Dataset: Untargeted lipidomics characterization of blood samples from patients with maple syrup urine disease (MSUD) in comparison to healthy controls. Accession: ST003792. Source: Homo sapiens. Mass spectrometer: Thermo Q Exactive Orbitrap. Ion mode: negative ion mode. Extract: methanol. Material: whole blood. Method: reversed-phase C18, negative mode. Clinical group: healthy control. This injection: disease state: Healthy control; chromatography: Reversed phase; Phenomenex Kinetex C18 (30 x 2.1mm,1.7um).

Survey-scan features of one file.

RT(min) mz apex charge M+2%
3.71 677.551 1.2e5 1 -
3.71 1108.869 5.7e4 1 -
3.71 843.595 2.8e4 - -
3.72 960.758 7.4e4 1 -
3.72 752.713 5.2e4 - -
3.72 729.676 3.2e4 - -
3.72 680.552 2.8e4 - -
3.72 986.778 2.6e4 - -
3.72 379.156 2.5e4 - -
3.73 764.715 1.0e5 1 -
3.73 705.572 3.6e4 - -
3.73 796.741 3.3e4 - -
3.73 520.352 3.2e4 - -
3.73 392.308 3.0e4 - -
3.73 136.076 2.8e4 - -
3.73 797.656 2.5e4 - -
3.73 160.973 2.5e4 - -
3.73 833.645 8.8e4 1 66
3.73 704.598 6.9e4 - -
3.73 834.757 4.7e4 1 -
3.73 905.659 3.6e4 - -
3.74 381.374 6.9e4 - -
3.74 407.188 6.7e4 - -
3.74 1116.873 4.7e4 - -
3.74 860.771 3.7e4 - -
3.74 423.421 3.2e4 - -
3.74 498.171 2.9e4 - -
3.74 764.559 2.9e4 - -
3.74 883.659 2.7e4 - -
3.74 243.899 2.4e4 - -
3.75 716.613 2.2e5 - -
3.75 761.559 1.2e5 1 28
3.75 766.729 7.6e4 - -
3.75 383.144 6.1e4 - -
3.75 810.756 5.3e4 - -
3.75 909.675 4.4e4 1 -
3.75 424.178 4.1e4 - -
3.75 613.561 3.2e4 - -
3.75 446.372 3.1e4 - -
3.75 836.771 2.9e4 - -
3.75 1150.878 2.7e4 - -
3.75 398.336 2.2e4 - -
3.76 859.658 9.0e4 1 -
3.76 295.207 3.3e4 - -
3.77 885.675 1.7e5 1 -
3.77 809.645 1.1e5 - -
3.77 396.146 7.0e4 - -
3.77 935.690 5.4e4 1 -
3.77 255.247 3.6e4 - -
3.77 255.088 3.4e4 - -
3.77 764.526 2.9e4 - -
3.77 312.299 2.6e4 - -
3.77 325.204 2.4e4 - -
3.77 343.995 2.2e4 - -
3.77 785.671 2.5e5 1 26
3.77 835.660 1.7e5 1 42
3.77 862.787 7.7e4 1 -
3.77 773.634 7.4e4 1 -
3.77 369.128 6.9e4 - -
3.77 847.720 6.9e4 - -
3.77 821.569 4.4e4 - -
3.77 209.949 4.0e4 - -
3.77 1126.869 3.7e4 - -
3.77 875.672 3.5e4 - -
3.77 461.334 3.5e4 - -
3.77 962.709 3.5e4 - -
3.77 961.707 3.0e4 - -
3.77 159.978 2.9e4 - -
3.77 718.613 2.5e4 - -
3.77 691.566 2.5e4 - -
3.78 911.691 2.3e5 1 -
3.78 367.358 1.1e5 - -
3.78 935.736 9.5e4 1 -
3.78 1152.894 7.2e4 - -
3.78 410.162 6.5e4 - -
3.78 277.184 6.0e4 - -
3.78 236.992 4.7e4 - -
3.78 1178.909 4.5e4 - -
3.78 820.561 4.1e4 - -
3.78 1151.883 3.6e4 - -
3.78 614.359 2.7e4 - -
3.78 930.772 2.7e4 - -
3.78 667.516 2.5e4 - -
3.79 937.706 1.5e5 1 -
3.79 885.719 7.0e4 - -
3.79 1102.879 3.6e4 - -
3.79 695.547 3.4e4 - -
3.79 224.027 2.7e4 - -
3.80 911.735 2.2e5 1 -
3.80 961.751 1.1e5 1 -
3.80 964.724 8.5e4 1 -
3.80 963.718 7.8e4 - -
3.80 650.140 5.4e4 - -
3.80 738.509 3.4e4 - -
3.80 1189.904 3.0e4 - -
3.81 837.676 1.6e5 1 -
3.81 439.379 5.3e4 - -
3.81 987.766 5.2e4 - -
3.81 1203.921 3.8e4 - -
3.81 1177.904 3.8e4 - -
3.81 353.343 3.7e4 - -
3.81 1128.893 3.1e4 - -
3.81 441.253 3.1e4 - -
3.81 665.356 3.0e4 - -
3.82 864.694 2.4e5 1 -
3.82 887.734 2.1e5 1 -
3.82 861.718 9.0e4 - -
3.82 347.135 3.4e4 - -
3.82 585.365 3.4e4 - -
3.82 283.248 3.1e4 - -
3.82 389.182 2.9e4 - -
3.82 200.173 2.4e4 - -
3.83 963.766 2.4e5 1 -
3.83 674.184 1.8e5 - -
3.83 966.740 1.1e5 1 -
3.83 257.240 1.0e5 - -
3.83 425.364 8.4e4 1 -
3.83 1165.904 8.2e4 1 -
3.83 1153.898 8.0e4 1 -
3.83 443.242 7.4e4 - -
3.83 339.327 6.8e4 - -
3.83 1179.920 6.8e4 1 -
3.83 1193.936 6.1e4 1 -
3.83 341.270 5.6e4 - -
3.83 257.176 5.3e4 - -
3.83 287.150 4.3e4 - -
3.83 351.221 4.2e4 - -
3.83 129.018 3.7e4 - -
3.83 467.411 3.7e4 - -
3.83 325.201 2.9e4 - -
3.83 247.082 2.8e4 - -
3.83 367.215 2.7e4 - -
3.83 313.130 2.5e4 - -
3.83 379.253 2.4e4 - -
3.84 207.012 1.5e5 - -
3.84 273.098 8.9e4 - -
3.84 383.317 7.2e4 - -
3.84 968.865 7.1e4 - -
3.84 989.782 7.1e4 - -
3.84 942.848 6.5e4 1 -
3.84 132.867 6.3e4 - -
3.84 290.969 6.2e4 - -
3.84 320.997 5.3e4 - -
3.84 213.113 4.7e4 - -
3.84 279.164 4.6e4 - -
3.84 301.166 4.5e4 - -
3.84 212.979 4.3e4 - -
3.84 265.947 4.2e4 - -
3.84 236.096 4.0e4 - -
3.84 1191.921 4.0e4 1 -
3.84 470.261 3.9e4 - -
3.84 134.864 3.9e4 - -
3.84 155.070 3.8e4 - -
3.84 366.270 3.5e4 - -
3.84 297.280 3.2e4 - -
3.84 325.168 3.1e4 - -
3.84 445.240 3.0e4 - -
3.84 245.067 3.0e4 - -
3.84 131.034 2.7e4 - -
3.84 325.311 2.3e4 - -
3.85 261.098 3.9e4 - -
3.85 313.239 3.5e4 - -
3.85 285.098 2.2e4 - -
3.86 942.739 2.5e5 1 -
3.86 941.731 2.3e5 - -
3.86 263.950 1.2e5 - -
3.86 968.754 7.1e4 - -
3.86 368.362 3.3e4 - -
3.86 285.171 2.7e4 - -
3.86 271.155 2.6e4 - -
3.87 311.296 1.0e5 - -
3.87 467.287 9.8e4 1 -
3.87 285.271 9.1e4 - -
3.87 1167.920 7.5e4 1 -
3.87 863.735 6.6e4 - -
3.87 991.798 5.8e4 - -
3.87 453.395 4.8e4 - -
3.87 219.087 4.3e4 - -
3.87 927.766 4.3e4 - -
3.87 171.026 4.2e4 - -
3.87 1155.920 4.1e4 - -
3.87 241.144 3.9e4 - -
3.87 169.050 3.2e4 - -
3.87 203.055 3.2e4 - -
3.87 271.192 3.0e4 - -
3.87 297.135 2.9e4 - -
3.87 551.033 2.8e4 - -
3.87 187.009 2.7e4 - -
3.87 179.074 2.2e4 - -
3.88 944.865 1.2e5 1 -
3.88 1181.935 8.9e4 1 -
3.88 1195.953 6.1e4 1 -
3.88 371.244 4.2e4 - -
3.88 299.187 3.1e4 - -
3.88 869.613 2.5e4 - -
3.89 215.092 1.9e5 - -
3.89 187.097 1.6e5 - -
3.89 944.753 1.4e5 1 -
3.89 163.839 1.2e5 - -
3.89 970.882 1.2e5 1 -
3.89 267.172 9.9e4 - -
3.89 213.076 8.2e4 - -
3.89 227.092 8.1e4 - -
3.89 166.834 7.8e4 - -
3.89 243.124 7.7e4 - -
3.89 929.778 7.1e4 1 -
3.89 199.097 6.3e4 - -
3.89 407.266 6.2e4 - -
3.89 411.348 5.7e4 - -
3.89 243.160 5.4e4 - -
3.89 879.723 5.1e4 - -
3.89 255.124 4.7e4 - -
3.89 343.212 4.6e4 - -
3.89 285.135 4.5e4 - -
3.89 345.156 4.4e4 - -
3.89 401.302 4.2e4 - -
3.89 137.026 4.1e4 - -
3.89 285.207 4.0e4 - -
3.89 289.129 3.9e4 - -
3.89 200.092 3.8e4 - -
3.89 259.082 3.7e4 - -
3.89 331.176 3.2e4 - -
3.89 269.103 2.9e4 - -
3.89 283.119 2.6e4 - -
3.89 282.171 2.6e4 - -
3.89 481.302 2.6e4 - -
3.89 287.994 2.3e5 1 -
3.89 201.076 1.9e5 - -
3.89 171.138 1.8e5 - -
3.89 173.045 1.8e5 - -
3.89 213.149 1.8e5 - -
3.89 164.839 1.5e5 - -
3.89 159.065 1.4e5 - -
3.89 337.236 1.4e5 1 -
3.89 231.087 1.4e5 - -
3.89 187.060 1.3e5 - -
3.89 257.103 1.3e5 - -
3.89 288.031 1.3e5 - -
3.89 242.176 1.2e5 - -
3.89 212.129 1.2e5 - -
3.89 173.081 1.2e5 - -
3.89 241.108 9.4e4 - -
3.89 145.049 9.4e4 - -
3.89 239.096 9.1e4 - -
3.89 365.164 8.8e4 - -
3.89 201.113 8.5e4 - -
3.89 259.119 8.3e4 - -
3.89 157.050 7.8e4 - -
3.89 143.034 7.3e4 - -
3.89 315.181 7.3e4 - -
3.89 185.081 6.9e4 - -
3.89 273.135 6.8e4 - -
3.89 229.144 6.6e4 - -
3.89 227.129 6.4e4 - -
3.89 229.108 6.4e4 - -
3.89 221.121 6.1e4 - -
3.89 173.117 6.1e4 - -
3.89 271.119 6.0e4 - -
3.89 257.139 5.8e4 - -
3.89 203.092 5.7e4 - -
3.89 211.929 5.5e4 - -
3.89 215.128 5.4e4 - -
3.89 145.086 5.4e4 - -
3.89 287.114 5.4e4 - -
3.89 211.133 5.4e4 - -
3.89 217.108 5.3e4 - -
3.89 183.065 5.2e4 - -
3.89 153.091 5.1e4 - -
3.89 225.113 5.0e4 - -
3.89 255.219 4.7e4 - -
3.89 299.259 4.6e4 - -
3.89 171.065 4.6e4 - -
3.89 299.099 4.6e4 - -
3.89 315.145 4.4e4 - -
3.89 167.833 4.4e4 - -
3.89 261.067 4.1e4 - -
3.89 281.187 4.1e4 - -
3.89 970.771 4.1e4 - -
3.89 255.088 3.9e4 - -
3.89 199.061 3.8e4 - -
3.89 447.135 3.8e4 - -
3.89 231.124 3.7e4 - -
3.89 239.129 3.7e4 - -
3.89 229.072 3.7e4 - -
3.89 211.097 3.7e4 - -
3.89 168.831 3.5e4 - -
3.89 283.029 3.5e4 - -
3.89 131.070 3.5e4 - -
3.89 215.165 3.4e4 - -
3.89 1136.899 3.4e4 - -
3.89 217.071 3.3e4 - -
3.89 175.060 3.3e4 - -
3.89 189.076 3.2e4 - -
3.89 259.155 3.2e4 - -
3.89 275.150 3.2e4 - -
3.89 233.103 3.1e4 - -
3.89 403.197 3.1e4 - -
3.89 247.119 3.0e4 - -
3.89 202.987 2.9e4 - -
3.89 317.124 2.9e4 - -
3.89 197.081 2.8e4 - -
3.89 958.879 2.8e4 - -
3.89 681.532 2.8e4 - -
3.89 329.197 2.7e4 - -
3.89 215.056 2.5e4 - -
3.90 967.796 2.0e5 1 28
3.90 868.726 1.2e5 1 42
3.90 903.767 8.0e4 1 -
3.90 281.125 5.5e4 - -
3.90 243.087 4.9e4 - -
3.90 329.161 4.6e4 - -
3.90 226.145 4.1e4 - -
3.90 187.133 3.9e4 - -
3.90 141.052 3.6e4 - -
3.90 317.161 3.5e4 - -
3.90 375.166 3.4e4 - -
3.90 167.070 3.1e4 - -
3.91 165.836 1.3e5 - -
3.91 245.103 1.3e5 - -
3.91 255.197 8.0e4 - -
3.91 221.082 6.9e4 - -
3.91 261.134 3.7e4 - -
3.91 268.156 3.7e4 - -
3.91 178.977 3.3e4 - -
3.91 189.040 2.5e4 - -
3.91 197.118 2.5e4 - -
3.92 162.841 1.6e5 - -
3.92 1197.967 7.1e4 1 -
3.92 166.086 5.4e4 - -
3.92 327.254 4.7e4 - -
3.92 377.086 4.2e4 - -
3.92 245.139 4.1e4 - -
3.92 331.140 3.9e4 - -
3.92 128.034 3.2e4 - -
3.92 359.172 3.1e4 - -
3.92 971.775 2.6e4 - -
3.93 922.760 1.7e5 - -
3.93 946.772 1.6e5 1 -
3.93 972.897 1.3e5 1 -
3.93 946.880 1.1e5 1 -
3.93 1169.937 1.1e5 1 42
3.93 1183.952 9.1e4 1 37
3.93 675.187 8.4e4 - -
3.93 337.206 4.4e4 - -
3.93 1209.967 3.9e4 - -
3.93 270.252 3.8e4 - -
3.93 419.152 3.5e4 - -
3.93 443.302 3.0e4 - -
3.93 426.367 2.8e4 - -
3.93 1157.932 2.7e4 - -
3.94 907.754 8.2e4 1 -
3.94 342.200 4.1e4 - -
3.94 441.253 4.0e4 - -
3.94 431.194 3.6e4 - -
3.94 877.686 3.4e4 - -
3.94 457.318 3.3e4 - -
3.94 227.015 2.4e4 - -
3.95 189.861 1.1e5 - -
3.95 139.006 8.4e4 - -
3.95 369.301 7.8e4 - -
3.95 266.152 7.4e4 - -
3.95 366.221 6.1e4 - -
3.95 183.102 4.9e4 - -
3.95 481.427 4.7e4 - -
3.95 275.055 4.3e4 - -
3.95 255.222 4.3e4 - -
3.95 431.229 3.5e4 - -
3.95 822.572 2.5e4 - -
3.95 185.111 2.5e4 - -
3.95 897.748 1.3e5 1 -
3.95 323.169 9.0e4 - -
3.95 176.980 6.2e4 - -
3.95 150.001 6.0e4 - -
3.95 397.227 4.6e4 - -
3.95 194.049 4.5e4 - -
3.95 295.137 3.9e4 - -
3.95 975.917 3.6e4 - -
3.95 821.633 2.9e4 - -
3.95 267.144 2.9e4 - -
3.95 379.253 2.9e4 - -
3.95 381.231 2.4e4 - -
3.95 885.551 2.3e4 - -
3.96 945.813 1.4e5 1 -
3.96 309.175 1.3e5 - -
3.96 353.201 7.7e4 - -
3.96 425.185 6.8e4 - -
3.96 301.129 4.8e4 - -
3.96 1199.977 4.4e4 - -
3.96 247.082 2.2e4 - -
3.97 341.196 1.6e5 - -
3.97 948.787 1.4e5 1 25
3.97 497.168 1.1e5 - -
3.97 191.858 7.5e4 - -
3.97 210.931 7.4e4 - -
3.97 182.929 6.7e4 - -
3.97 314.168 5.2e4 - -
3.97 792.532 4.4e4 - -
3.97 1211.982 4.4e4 - -
3.97 147.790 3.7e4 - -
3.97 193.853 3.6e4 - -
